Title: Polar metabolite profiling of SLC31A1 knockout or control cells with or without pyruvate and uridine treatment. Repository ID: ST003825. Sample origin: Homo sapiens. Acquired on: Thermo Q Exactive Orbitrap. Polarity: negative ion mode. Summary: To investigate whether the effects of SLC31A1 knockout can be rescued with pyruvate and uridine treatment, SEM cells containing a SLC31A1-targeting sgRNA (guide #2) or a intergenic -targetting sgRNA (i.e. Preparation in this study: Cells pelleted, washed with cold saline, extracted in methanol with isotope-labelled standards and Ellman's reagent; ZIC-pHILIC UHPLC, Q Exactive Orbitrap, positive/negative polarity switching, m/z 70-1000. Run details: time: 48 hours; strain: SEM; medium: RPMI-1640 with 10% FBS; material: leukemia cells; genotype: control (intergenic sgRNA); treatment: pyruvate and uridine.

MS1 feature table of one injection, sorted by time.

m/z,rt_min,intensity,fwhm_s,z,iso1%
386.016,10.56,8.0e4,14,-,-
459.001,10.58,1.4e5,17,1,17
134.988,10.59,6.1e5,6,-,-
71.014,10.59,3.3e5,8,-,-
197.978,10.59,2.2e5,44,-,-
135.011,10.59,1.5e5,8,-,-
171.103,10.59,1.1e5,15,-,-
206.936,10.59,1.1e5,18,-,-
556.979,10.59,7.8e4,11,-,-
485.080,10.59,7.1e4,11,-,-
343.031,10.59,7.0e4,14,-,-
438.982,10.61,2.3e5,20,1,15
422.977,10.61,2.0e5,23,-,-
278.058,10.61,9.0e4,23,-,-
135.024,10.61,1.4e6,9,-,-
135.034,10.61,1.1e6,11,-,-
261.025,10.61,6.5e5,12,-,-
307.048,10.61,5.3e5,21,-,-
157.012,10.61,3.7e5,35,-,-
273.025,10.61,3.0e5,21,1,27
207.004,10.61,3.0e5,11,-,-
207.023,10.61,2.5e5,17,-,-
338.073,10.61,1.7e5,9,-,-
197.009,10.61,1.5e5,20,-,-
310.989,10.61,1.2e5,27,-,-
236.998,10.61,1.1e5,6,-,-
422.787,10.61,1.1e5,9,-,-
536.959,10.61,1.1e5,11,-,-
112.999,10.61,9.7e4,23,-,-
237.025,10.61,9.5e4,8,-,-
129.056,10.61,9.0e4,11,-,-
154.996,10.61,8.9e4,8,-,-
466.090,10.61,8.9e4,16,-,-
262.057,10.61,7.9e4,14,-,-
86.001,10.61,7.6e4,12,-,-
599.110,10.61,7.4e4,20,-,-
223.028,10.61,6.9e4,5,-,-
72.993,10.64,4.3e5,9,-,-
279.052,10.64,4.3e5,23,1,15
195.051,10.64,2.2e5,15,-,-
